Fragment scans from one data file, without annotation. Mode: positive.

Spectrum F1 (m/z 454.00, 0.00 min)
strong (>30%): 437.021 436.028 426.054 408.048 393.064 380.087
medium (5-30%): 419.038 410.039 406.060 378.077 375.074 313.020 307.038 295.009 293.001 282.012 269.020 266.006 253.973 251.966 225.942 209.930

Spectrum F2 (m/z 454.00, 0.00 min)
strong (>30%): 437.020 436.026 426.053 408.049 393.064 380.088
medium (5-30%): 419.040 410.039 406.060 378.078 375.076 313.021 307.038 295.009 293.003 282.013 269.022 266.008 253.977 252.971 225.945 209.930

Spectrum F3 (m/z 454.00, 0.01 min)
strong (>30%): 437.024 436.025 426.051 408.051 393.070 380.091
medium (5-30%): 419.051 410.046 406.059 378.077 375.080 313.021 307.039 295.008 293.006 282.012 269.023 266.006 253.975 252.971 225.941 209.929

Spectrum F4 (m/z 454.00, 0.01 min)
strong (>30%): 437.018 436.025 426.047 408.050 393.067 380.092
medium (5-30%): 419.049 410.040 406.058 378.077 375.075 313.018 307.038 295.009 293.004 282.010 269.021 266.005 253.974 251.964 225.940 209.930

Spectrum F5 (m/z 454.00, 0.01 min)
strong (>30%): 437.024 436.025 426.046 408.048 393.067 380.093
medium (5-30%): 419.049 410.049 406.053 378.074 375.075 313.019 307.041 295.011 293.005 282.012 269.023 266.007 253.974 252.968 225.945 209.930

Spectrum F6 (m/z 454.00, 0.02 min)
strong (>30%): 437.028 436.030 426.051 408.052 393.069 380.094
medium (5-30%): 419.052 410.050 406.053 378.078 375.076 313.022 307.046 295.013 293.009 282.015 269.024 266.007 253.977 252.976 225.949 209.931

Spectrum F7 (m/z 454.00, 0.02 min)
strong (>30%): 437.030 436.030 426.049 408.052 393.072 380.094
medium (5-30%): 419.049 410.050 406.054 378.077 375.077 313.023 307.049 295.013 293.012 282.017 269.025 266.009 253.979 251.965 225.950 209.931

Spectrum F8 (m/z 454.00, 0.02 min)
strong (>30%): 437.029 436.030 426.040 408.049 393.069 380.092
medium (5-30%): 419.046 410.039 406.046 375.077 313.023 307.046 295.010 293.013 282.015 269.022 266.008 253.976 252.974 251.962 225.945 209.932

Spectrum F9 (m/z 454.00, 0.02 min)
strong (>30%): 437.026 436.031 426.039 408.049 393.068 380.093
medium (5-30%): 419.043 410.034 406.047 378.085 375.075 313.025 307.044 295.009 293.015 282.017 269.022 266.008 253.977 251.959 225.945 209.931

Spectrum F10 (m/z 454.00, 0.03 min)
strong (>30%): 437.023 436.028 426.039 408.046 393.066 380.089
medium (5-30%): 419.039 410.027 406.041 378.076 375.072 313.021 307.042 295.008 293.013 282.014 269.018 266.003 253.976 251.959 225.944 209.930

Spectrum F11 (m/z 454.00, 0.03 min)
strong (>30%): 437.021 436.028 426.051 408.043 393.067 380.090
medium (5-30%): 419.039 410.025 406.041 378.076 375.074 313.021 307.044 295.005 293.015 282.010 269.017 266.001 253.974 252.975 225.951 209.931

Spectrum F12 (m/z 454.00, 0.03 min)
strong (>30%): 437.021 436.025 426.048 408.041 393.065 380.090
medium (5-30%): 419.035 410.024 406.039 378.076 375.070 313.021 307.041 295.005 293.018 269.018 266.002 253.976 252.974 251.962 225.953 209.929

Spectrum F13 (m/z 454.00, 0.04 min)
strong (>30%): 437.025 436.025 426.047 408.041 393.066 380.089
medium (5-30%): 419.036 410.029 406.037 378.073 375.067 313.018 307.039 295.001 293.013 282.010 269.014 266.000 253.977 252.972 251.965 209.927

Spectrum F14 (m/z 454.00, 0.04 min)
strong (>30%): 437.025 436.025 426.047 408.041 393.066 380.089
medium (5-30%): 419.036 410.029 406.037 378.073 375.067 313.018 307.039 295.001 293.013 282.010 269.014 266.000 253.977 252.972 251.965 209.927

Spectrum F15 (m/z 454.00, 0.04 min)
strong (>30%): 437.025 436.025 426.047 408.041 393.066 380.089
medium (5-30%): 419.036 410.029 406.037 378.073 375.067 313.018 307.039 295.001 293.013 282.010 269.014 266.000 253.977 252.972 251.965 209.927

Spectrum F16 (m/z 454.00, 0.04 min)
strong (>30%): 437.025 436.025 426.047 408.041 393.065 380.090
medium (5-30%): 419.036 410.029 406.037 378.073 375.067 313.018 307.039 295.001 293.013 282.010 269.014 266.000 253.977 252.972 251.965 209.927

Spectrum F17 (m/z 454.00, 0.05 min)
strong (>30%): 437.021 436.016 426.039 408.039 393.065 380.088
medium (5-30%): 419.032 410.020 406.035 378.071 375.069 313.012 307.031 294.999 293.013 269.013 266.001 253.972 252.973 251.964 225.951 209.921

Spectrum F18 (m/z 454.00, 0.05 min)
strong (>30%): 437.020 436.013 426.035 408.041 393.067 380.087
medium (5-30%): 419.032 406.036 378.067 375.066 313.011 307.037 294.998 293.007 282.004 269.015 266.004 253.970 252.976 251.962 225.951 209.919

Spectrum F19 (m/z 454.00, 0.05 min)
strong (>30%): 437.026 436.015 426.037 408.045 393.065 380.088
medium (5-30%): 419.031 410.030 406.034 378.068 375.072 313.010 307.041 295.001 293.008 282.006 269.016 265.996 253.969 252.976 251.964 209.919

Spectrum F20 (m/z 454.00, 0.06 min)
strong (>30%): 437.026 436.011 426.036 408.043 393.065 380.088
medium (5-30%): 419.028 410.023 406.033 378.067 375.072 313.009 307.037 295.000 293.003 282.003 269.016 265.991 253.967 252.973 251.965 209.921

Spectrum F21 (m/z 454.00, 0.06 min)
strong (>30%): 437.028 436.011 426.035 408.044 393.065 380.089
medium (5-30%): 419.028 410.018 406.030 378.068 375.074 313.011 307.042 295.003 293.004 269.017 265.994 253.965 252.974 251.965 225.949 209.920

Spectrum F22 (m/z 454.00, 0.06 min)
strong (>30%): 437.028 436.013 426.035 408.043 393.064 380.089
medium (5-30%): 419.031 410.022 406.040 375.074 313.012 307.040 295.002 293.004 282.006 269.018 265.996 253.967 252.972 251.968 225.952 209.921

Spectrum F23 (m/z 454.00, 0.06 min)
strong (>30%): 437.026 436.013 426.038 408.043 393.063 380.085
medium (5-30%): 419.027 410.027 406.030 375.069 313.011 307.043 295.002 293.001 282.002 269.018 265.992 253.965 252.969 251.970 225.951 209.921

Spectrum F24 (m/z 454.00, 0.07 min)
strong (>30%): 437.026 436.013 426.038 408.043 393.063 380.085
medium (5-30%): 419.027 410.027 406.030 375.069 313.011 307.043 295.002 293.001 282.002 269.018 265.992 253.965 252.969 251.970 225.951 209.921

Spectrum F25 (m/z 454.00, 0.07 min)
strong (>30%): 437.026 436.011 426.038 408.045 393.061 380.084
medium (5-30%): 419.028 410.026 406.032 375.062 313.015 307.042 295.001 293.003 282.002 269.013 265.991 253.968 252.966 251.970 225.947 209.922

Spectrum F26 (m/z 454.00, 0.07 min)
strong (>30%): 437.021 436.012 426.036 408.041 393.061 380.085
medium (5-30%): 419.023 410.032 406.034 375.061 313.021 307.040 295.006 293.002 269.008 265.994 254.978 253.968 252.966 251.970 225.943 209.923

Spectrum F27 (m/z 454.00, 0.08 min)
strong (>30%): 437.025 436.011 426.034 408.038 393.055 380.079
medium (5-30%): 419.024 410.026 406.025 378.062 375.053 313.021 307.040 295.001 292.995 269.009 265.991 253.972 252.966 238.953 225.942 209.918

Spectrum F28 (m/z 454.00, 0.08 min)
strong (>30%): 437.025 436.011 426.034 408.038 393.055 380.079
medium (5-30%): 419.024 410.026 406.025 378.062 375.053 313.021 307.040 295.001 292.995 269.009 265.991 253.972 252.966 238.953 225.942 209.918

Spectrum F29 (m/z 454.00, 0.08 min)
strong (>30%): 437.025 436.017 426.033 408.042 393.056 380.085
medium (5-30%): 419.028 410.027 406.026 378.062 375.059 313.021 307.041 295.005 292.996 281.995 269.009 265.995 253.971 252.968 238.955 209.921

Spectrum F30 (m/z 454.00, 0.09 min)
strong (>30%): 437.028 436.021 426.032 408.048 393.064 380.091
medium (5-30%): 419.035 410.032 406.034 378.064 375.066 313.029 307.044 295.008 293.002 282.003 269.006 265.998 253.975 252.977 251.972 209.928

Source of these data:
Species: Xenorhabdus nematophila
Acquired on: LTQ Velos
Study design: Siderophores (desferrioxamines) were collected from Xenorhabdus nematophila and analysed by LC-MS/MS for molecular networking. The runs appear to be HPLC fractions of culture extracts, with no defined treatment groups.
This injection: method: LTQ Velos LC-MS/MS
Project: desferrioxamine Xenorhabdus
